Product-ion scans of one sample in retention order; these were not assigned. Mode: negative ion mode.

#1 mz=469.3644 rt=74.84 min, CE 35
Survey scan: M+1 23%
mass/charge   Rel. Int.
   242.2206         100
   325.1451           5
   425.3472           5
   451.2148          12

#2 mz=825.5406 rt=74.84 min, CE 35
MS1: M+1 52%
mass/charge   Rel. Int.
   765.4644         100
   779.1996           6

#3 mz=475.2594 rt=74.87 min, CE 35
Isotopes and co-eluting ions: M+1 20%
mass/charge   Rel. Int.
   277.2261          43
   278.2115         100

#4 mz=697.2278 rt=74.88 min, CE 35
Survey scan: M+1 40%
mass/charge   Rel. Int.
   311.0330           5
   323.1781           4
   339.3408           4
   341.2743           7
   395.3444          16
   457.2840           8
   489.2274           7
   501.2001         100
   503.3364           7
   519.1255           7
   521.1258          41
   551.4724           8
   678.6929           9
   679.4272           6

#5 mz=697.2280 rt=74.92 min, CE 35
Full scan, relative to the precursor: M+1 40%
mass/charge   Rel. Int.
   238.1025           5
   326.0499           5
   341.0934          14
   395.0580          21
   449.6998           7
   457.2485           5
   489.2201           9
   501.2007         100
   502.5402           5
   519.2835          17
   521.1716          69
   535.6188           5
   551.2563           6
   651.2641           8
   653.3077          17
   678.7647          14

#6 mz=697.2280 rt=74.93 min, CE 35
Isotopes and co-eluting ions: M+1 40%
mass/charge   Rel. Int.
   324.2784           8
   341.2934          29
   395.1348          21
   396.2672          11
   415.1324           8
   417.3781          18
   457.1796          13
   458.3528          18
   489.2405          16
   500.5153          11
   501.3500         100
   502.2599          89
   519.6506          15
   520.7714          18
   521.7210          35
   522.4229          40
   643.0640           9
   651.3702           9
   654.3133          21
   666.5226           9
   679.2930          21
   680.1523          12

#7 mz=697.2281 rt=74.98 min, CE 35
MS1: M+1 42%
mass/charge   Rel. Int.
   295.2056          20
   297.1519          17
   341.1022          32
   351.9518          10
   396.2357          30
   456.8221          11
   489.3153          13
   501.2662         100
   502.1898          69
   519.2729          10
   521.1337          85
   522.2668          70
   533.4308          11
   537.3055          25
   597.5153          10
   620.2443          12
   649.2521          16
   652.1559          11
   653.4586          14
   654.2308          10
   679.1766          20
   680.2146          16

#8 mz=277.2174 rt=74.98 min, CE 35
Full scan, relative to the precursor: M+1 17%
mass/charge   Rel. Int.
   179.2141           7
   191.0085           8
   205.1949           8
   209.0406           4
   233.2955         100
   259.3089          46

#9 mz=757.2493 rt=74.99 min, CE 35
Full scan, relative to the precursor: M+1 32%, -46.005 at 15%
mass/charge   Rel. Int.
   224.2136           8
   259.1285           8
   310.1045           9
   311.2106          15
   341.3233           8
   371.1335          10
   383.2336          38
   401.3823          17
   409.0549          15
   519.1390          11
   519.8220          13
   531.1849         100
   533.2040           9
   549.1490          18
   563.1604          46
   581.1086         100
   627.0832          10
   693.1083          14
   713.1526          19
   722.6577          12
   738.4822          11
   739.0845          12

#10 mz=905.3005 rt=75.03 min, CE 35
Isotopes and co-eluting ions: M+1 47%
mass/charge   Rel. Int.
   353.1602           4
   711.2188           4
   875.2310          54
   886.4880          21
   887.1998         100

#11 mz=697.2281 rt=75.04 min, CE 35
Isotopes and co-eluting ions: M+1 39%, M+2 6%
mass/charge   Rel. Int.
   257.1924          23
   324.9225          13
   340.1298          14
   342.3722          13
   395.0275          12
   396.1854          36
   457.2823          19
   470.9304          15
   501.1084          49
   502.1735         100
   504.2505          14
   521.1874          68
   522.1686          53
   551.2740          17
   612.6894          12
   651.8329          24
   652.6043          15
   653.7646          20
   654.4329          23
   662.2891          12
   679.6623          29
   680.4125          45

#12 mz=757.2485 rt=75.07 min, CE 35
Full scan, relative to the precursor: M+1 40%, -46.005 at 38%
mass/charge   Rel. Int.
   308.9321          10
   339.1316          10
   341.1948           7
   383.1764          19
   395.3262           7
   401.1299          20
   505.5232           7
   531.2400         100
   545.0769          27
   549.2544          30
   563.3281          15
   567.0762           9
   581.1508          90
   679.4778          10
   692.5891           8
   695.2700          12
   699.2714          10
   713.1703          12
   718.9504          13
   726.2346           8
   738.8481          27
   739.5624          17

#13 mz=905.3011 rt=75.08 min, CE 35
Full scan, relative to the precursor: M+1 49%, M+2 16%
mass/charge   Rel. Int.
   353.1445           6
   875.1774          52
   887.1664         100

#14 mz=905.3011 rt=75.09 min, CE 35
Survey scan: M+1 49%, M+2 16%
mass/charge   Rel. Int.
   875.5957           9
   876.2329          42
   886.0220           6
   888.2067         100

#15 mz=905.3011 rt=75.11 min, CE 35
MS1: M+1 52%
mass/charge   Rel. Int.
   875.2520          51
   887.1317         100

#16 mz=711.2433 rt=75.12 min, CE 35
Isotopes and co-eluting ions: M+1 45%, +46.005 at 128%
mass/charge   Rel. Int.
   256.0899           9
   279.2256          17
   503.3125          17
   535.2292         100
   536.2571           5
   549.2755          11

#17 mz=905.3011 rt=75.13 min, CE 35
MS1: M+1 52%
mass/charge   Rel. Int.
   876.0606          55
   888.1664         100

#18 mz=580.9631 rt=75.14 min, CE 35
mass/charge   Rel. Int.
   280.9630          59
   319.1663          29
   331.0999         100
   332.3741          13
   380.9846          69
   431.2191          15
   482.0783          14
   483.4994          31
   490.2402          12
   503.1080          15
   507.3289          15
   513.2216          17
   517.5241          30
   518.4384          18
   521.3499          18
   535.1362          48
   537.4370          16
   543.3699          29
   544.1180          12
   545.4035          20
   562.1888          12
   563.5328          19

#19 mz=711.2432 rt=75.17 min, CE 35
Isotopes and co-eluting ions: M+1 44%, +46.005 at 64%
mass/charge   Rel. Int.
   256.0260           7
   279.2731          12
   280.2822           9
   503.2626           8
   517.1990           5
   521.3036           7
   535.1804         100
   549.2894           8

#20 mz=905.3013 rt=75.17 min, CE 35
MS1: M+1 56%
mass/charge   Rel. Int.
   876.1150          48
   888.1303         100

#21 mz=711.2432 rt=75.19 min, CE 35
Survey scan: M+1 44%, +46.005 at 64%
mass/charge   Rel. Int.
   241.0052           6
   256.0904          14
   256.9807           6
   280.3358           5
   503.2856           6
   504.2651          11
   517.1902           6
   522.2548           6
   535.2545         100
   536.3163          59
   549.3375           4
   550.3206           4
   693.0054           4

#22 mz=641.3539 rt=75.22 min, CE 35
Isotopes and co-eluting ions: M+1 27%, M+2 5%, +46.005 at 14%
mass/charge   Rel. Int.
   211.1788           6
   623.3558         100

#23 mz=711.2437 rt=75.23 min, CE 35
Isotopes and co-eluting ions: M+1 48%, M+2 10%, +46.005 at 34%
mass/charge   Rel. Int.
   241.1609           4
   256.0914           7
   279.1920           7
   280.3288          10
   503.3227           7
   521.1865           5
   535.2972         100
   549.3700           5

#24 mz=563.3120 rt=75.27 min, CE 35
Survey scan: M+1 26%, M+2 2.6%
mass/charge   Rel. Int.
   269.1402          22
   431.2479           6
   503.2403         100

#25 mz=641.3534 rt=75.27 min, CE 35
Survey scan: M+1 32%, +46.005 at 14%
mass/charge   Rel. Int.
   623.3057         100

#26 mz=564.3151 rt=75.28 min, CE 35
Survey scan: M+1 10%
mass/charge   Rel. Int.
   269.1530          15
   270.1163          15
   432.2964           7
   503.2753          74
   504.3789         100

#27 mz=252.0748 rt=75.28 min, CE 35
mass/charge   Rel. Int.
   107.0182          14
   124.9791          18
   147.0759          10
   164.1408          10
   165.1004           6
   178.8255          23
   183.0796          23
   194.0633          13
   206.0194           8
   207.1184          39
   208.1355         100
   209.1592          55
   210.1871          13
   216.1855          10
   222.2083          25
   223.2488          43
   224.2040          52
   225.1891           7
   233.8979          27
   237.1322          19

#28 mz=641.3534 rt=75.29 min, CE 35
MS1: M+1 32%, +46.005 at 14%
mass/charge   Rel. Int.
   448.1585           4
   624.3563         100

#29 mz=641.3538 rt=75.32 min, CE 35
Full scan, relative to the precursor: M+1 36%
mass/charge   Rel. Int.
   211.1553           5
   597.2859           5
   623.3084         100

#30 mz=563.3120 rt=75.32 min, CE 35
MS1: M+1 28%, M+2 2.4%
mass/charge   Rel. Int.
   269.1846           8
   270.1596          11
   503.2570          44
   504.2270         100

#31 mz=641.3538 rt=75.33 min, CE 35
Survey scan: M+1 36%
mass/charge   Rel. Int.
   624.3615         100

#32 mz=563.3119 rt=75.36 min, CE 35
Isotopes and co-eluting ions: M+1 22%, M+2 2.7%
mass/charge   Rel. Int.
   269.1630           9
   270.1657          10
   503.3619          82
   504.2772         100

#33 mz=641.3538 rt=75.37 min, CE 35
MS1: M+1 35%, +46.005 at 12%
mass/charge   Rel. Int.
   211.1645           7
   598.3828           5
   624.3498         100

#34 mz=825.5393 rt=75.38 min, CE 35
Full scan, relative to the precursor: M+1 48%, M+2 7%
mass/charge   Rel. Int.
   765.4871         100
   779.4135           6

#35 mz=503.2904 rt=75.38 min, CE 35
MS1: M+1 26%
mass/charge   Rel. Int.
   277.2341         100

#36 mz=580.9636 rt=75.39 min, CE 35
mass/charge   Rel. Int.
   249.2418          13
   280.9639          97
   315.3215          17
   331.1437          28
   373.3792          12
   381.1572         100
   388.2523          17
   431.0768          23
   483.4442          22
   487.3583          15
   489.3061          27
   497.1561          19
   507.1395          17
   510.1839          13
   518.5564          14
   529.1888          19
   534.6638          31
   535.6429          29
   537.5867          17
   544.6456          12
   562.1822          36
   566.2023          18

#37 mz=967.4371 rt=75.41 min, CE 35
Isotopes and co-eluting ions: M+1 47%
mass/charge   Rel. Int.
   393.2477           5
   412.2912           5
   482.2038           5
   718.3207           9
   736.3236           5
   778.2538           7
   788.2598           5
   796.0231           4
   806.4570           6
   822.1805          18
   836.2564           7
   840.5333          13
   848.4888          10
   880.4224          19
   906.4483          46
   923.8171           5
   924.4539          85
   950.3813         100

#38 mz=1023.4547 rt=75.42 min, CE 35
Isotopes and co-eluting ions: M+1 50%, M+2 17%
mass/charge   Rel. Int.
   847.2411           6
   861.3593           6
   877.3181          44
   887.2456           6
   905.3983         100
   907.5280          15
   919.3800          14
   979.7264           4
  1005.3721          20

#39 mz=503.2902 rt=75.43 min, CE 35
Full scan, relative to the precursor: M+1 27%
mass/charge   Rel. Int.
   277.2969         100
   457.0476           4

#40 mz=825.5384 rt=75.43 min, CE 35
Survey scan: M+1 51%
mass/charge   Rel. Int.
   765.4022         100
   779.5369           5

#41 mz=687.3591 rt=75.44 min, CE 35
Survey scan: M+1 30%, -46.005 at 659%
mass/charge   Rel. Int.
   256.1424           8
   323.3967           8
   353.1608           8
   391.3270          17
   415.4570          10
   457.2042           9
   513.2958          16
   520.9847           8
   563.2786           9
   599.4990           7
   600.8123          31
   601.4745          12
   602.7589          14
   626.6330          10
   627.5497           9
   629.7487           8
   641.1539          33
   643.1038           9
   650.6125          14
   665.8607          10
   669.0764         100
   682.7954          16

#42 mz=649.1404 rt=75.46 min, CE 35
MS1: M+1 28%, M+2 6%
mass/charge   Rel. Int.
   605.1390         100

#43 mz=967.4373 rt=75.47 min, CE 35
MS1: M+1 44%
mass/charge   Rel. Int.
   335.4009           5
   411.1096           8
   412.1308           8
   459.3956           7
   477.0717           5
   546.3615           8
   674.2324           7
   691.3946           6
   717.1724           6
   736.2814          15
   778.5218           6
   806.3389           8
   822.5630          13
   840.2621          12
   845.5004           5
   848.5230          25
   880.3198          22
   892.2794           6
   906.2599          50
   923.6054           8
   924.4177         100
   950.3472          87

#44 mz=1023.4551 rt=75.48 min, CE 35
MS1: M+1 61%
mass/charge   Rel. Int.
   847.3268           5
   861.3584           5
   877.4486          43
   887.3986           7
   905.4326         100
   907.5148           8
   919.2992           9
   961.5278           4
   979.2744           7
  1005.5110          17

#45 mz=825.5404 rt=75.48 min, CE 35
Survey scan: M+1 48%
mass/charge   Rel. Int.
   765.4459         100

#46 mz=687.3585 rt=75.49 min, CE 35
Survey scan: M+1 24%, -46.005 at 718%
mass/charge   Rel. Int.
   248.1491          84
   451.1658          25
   455.4034          28
   486.1046          43
   517.2255          31
   518.5789          65
   520.0662          20
   531.1907          18
   559.2822          14
   586.4723          55
   597.8891          32
   599.0325          14
   605.7222          24
   627.4310          56
   631.6561          24
   638.4492          26
   643.1301          78
   651.4266          45
   668.8459         100
   669.5558          45
   670.7725          14
   677.6557          16

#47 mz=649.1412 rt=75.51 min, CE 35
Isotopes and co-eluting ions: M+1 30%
mass/charge   Rel. Int.
   605.2515         100
   613.1155           7
   631.5646           5

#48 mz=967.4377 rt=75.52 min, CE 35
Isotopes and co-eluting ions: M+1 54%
mass/charge   Rel. Int.
   309.0436           6
   616.4171           4
   735.5720           8
   806.5190           5
   822.4536          13
   839.7281           6
   840.5435          13
   848.4267          14
   862.5168           4
   880.4203          21
   892.3765           5
   906.4818          42
   924.3154          68
   950.2849         100
   950.9436           5

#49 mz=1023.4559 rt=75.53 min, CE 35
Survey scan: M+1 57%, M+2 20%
mass/charge   Rel. Int.
   877.4952          40
   887.3567           7
   905.4618         100
   907.4048           8
   919.5043          11
  1005.3806           7

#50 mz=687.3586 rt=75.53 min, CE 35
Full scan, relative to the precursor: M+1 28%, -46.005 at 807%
mass/charge   Rel. Int.
   242.8342          31
   253.3021          48
   271.3198          60
   341.3929          42
   383.2701          64
   391.4594          38
   397.4306          33
   425.2349          37
   428.6967          79
   497.4276          50
   516.9354          50
   539.4258          31
   559.0510          60
   589.2889          85
   596.8246          58
   602.5639          53
   629.1835          58
   640.9689          38
   643.1401          75
   643.8555          33
   649.5638         100
   651.4001          83

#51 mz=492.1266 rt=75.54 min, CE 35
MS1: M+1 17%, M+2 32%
mass/charge   Rel. Int.
   454.2799          39
   456.1665         100

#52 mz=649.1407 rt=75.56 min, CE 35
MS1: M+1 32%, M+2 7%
mass/charge   Rel. Int.
   565.2071           5
   605.1984         100
   632.7099           5

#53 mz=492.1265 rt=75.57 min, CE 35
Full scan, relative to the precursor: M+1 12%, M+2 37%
mass/charge   Rel. Int.
   445.4057           6
   454.1289          51
   456.2387         100

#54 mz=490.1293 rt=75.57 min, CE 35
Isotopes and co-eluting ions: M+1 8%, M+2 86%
mass/charge   Rel. Int.
   454.1837         100

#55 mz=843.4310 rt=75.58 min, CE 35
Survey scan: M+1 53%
mass/charge   Rel. Int.
   249.2863          27
   265.0259          46
   382.2548          13
   455.1240          12
   559.5565           8
   565.6520           6
   593.4388          11
   610.9803          26
   681.2232           7
   695.2607           7
   729.4698           9
   759.3970          51
   767.1905          26
   777.3340          61
   785.4666          10
   793.3568          45
   797.3585          17
   806.0309           7
   811.4523         100
   820.0496          10
   824.8420          11
   825.5235          52

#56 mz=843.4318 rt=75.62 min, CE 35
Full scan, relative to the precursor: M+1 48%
mass/charge   Rel. Int.
   249.2114          22
   265.1072          38
   281.1039          13
   490.7603          13
   561.3542          15
   562.5430          10
   593.3452          19
   611.3411          21
   681.3969          14
   749.5205          13
   759.5076          84
   767.1678          42
   777.4214         100
   783.4402          19
   793.3132          42
   799.0471          13
   800.8770           8
   807.3343           9
   811.3367          53
   813.1624          12
   825.1692          60
   825.7968           8

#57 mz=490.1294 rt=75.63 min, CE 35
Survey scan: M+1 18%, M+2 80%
mass/charge   Rel. Int.
   454.2832         100

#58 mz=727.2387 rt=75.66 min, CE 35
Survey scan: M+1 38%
mass/charge   Rel. Int.
   341.1437           6
   353.1232          11
   371.1004           9
   395.2530          16
   409.1683           5
   457.2494           6
   501.1855         100
   515.0791          10
   519.1932          22
   533.2716          15
   537.2913          10
   551.1961          77
   683.1066          19
   708.7750           6
   709.4130           6

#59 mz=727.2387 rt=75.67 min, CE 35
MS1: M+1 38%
mass/charge   Rel. Int.
   296.9786           7
   340.1880           6
   341.2006          14
   353.1251          12
   371.2393          10
   395.2207          19
   396.2255           8
   409.2322           7
   457.1532           6
   501.1752         100
   502.2773          35
   519.2429          21
   520.2621           9
   533.2089          10
   534.1922           7
   537.2413          12
   551.1767          66
   552.2927          33
   683.1545          12
   684.4059           9
   709.2560          13
   710.1567           8

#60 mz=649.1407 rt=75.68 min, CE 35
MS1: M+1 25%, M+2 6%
mass/charge   Rel. Int.
   491.2368           6
   509.3340           5
   543.4799           7
   544.8083           6
   561.3281           8
   574.0756           7
   575.9874           6
   589.1051           6
   603.5469           5
   604.2628          18
   606.1652         100
   631.5508          17

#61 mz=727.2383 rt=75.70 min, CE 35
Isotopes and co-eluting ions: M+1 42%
mass/charge   Rel. Int.
   341.2222           7
   353.1915          11
   355.0334           4
   371.1496          12
   395.2876          10
   409.3068           4
   457.2712           7
   489.1995           5
   501.1562          99
   515.2606          12
   519.2066          20
   533.2532          21
   537.2972          13
   551.2983         100
   683.1718          13
   709.1635           9

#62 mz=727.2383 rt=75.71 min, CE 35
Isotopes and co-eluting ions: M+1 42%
mass/charge   Rel. Int.
   297.2081           4
   341.0964           9
   353.0576          12
   371.0647          11
   395.1398          15
   417.1008           6
   457.1577           6
   489.2565           5
   501.1691         100
   502.2455          27
   503.2015           4
   515.1060          12
   519.2226          17
   520.2535           5
   533.1923          11
   537.2153          12
   551.1906          71
   552.2401          20
   683.3212          11
   709.1439          12

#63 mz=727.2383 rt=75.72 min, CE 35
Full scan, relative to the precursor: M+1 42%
mass/charge   Rel. Int.
   309.2556           8
   342.2608           9
   353.1473           8
   371.2389           8
   395.1589           8
   396.2192          14
   458.1315          11
   501.3818          51
   502.2036         100
   503.0670          32
   519.3138           9
   520.2269          14
   533.2706           9
   534.2672           9
   538.2136          12
   551.2014          15
   552.1933          78
   553.2103          36
   684.1732          16
   685.1782          12
   710.1152          17
   711.3033           8

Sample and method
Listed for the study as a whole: Petroselinum crispum, blank sample
Acquired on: LTQ-FT (Thermo Fisher Scientific)
Run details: tissue: shoot; cultivar: Paramount; treatment: greenhouse grown, 15N labeled
Data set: LC-MS analysis of parsley
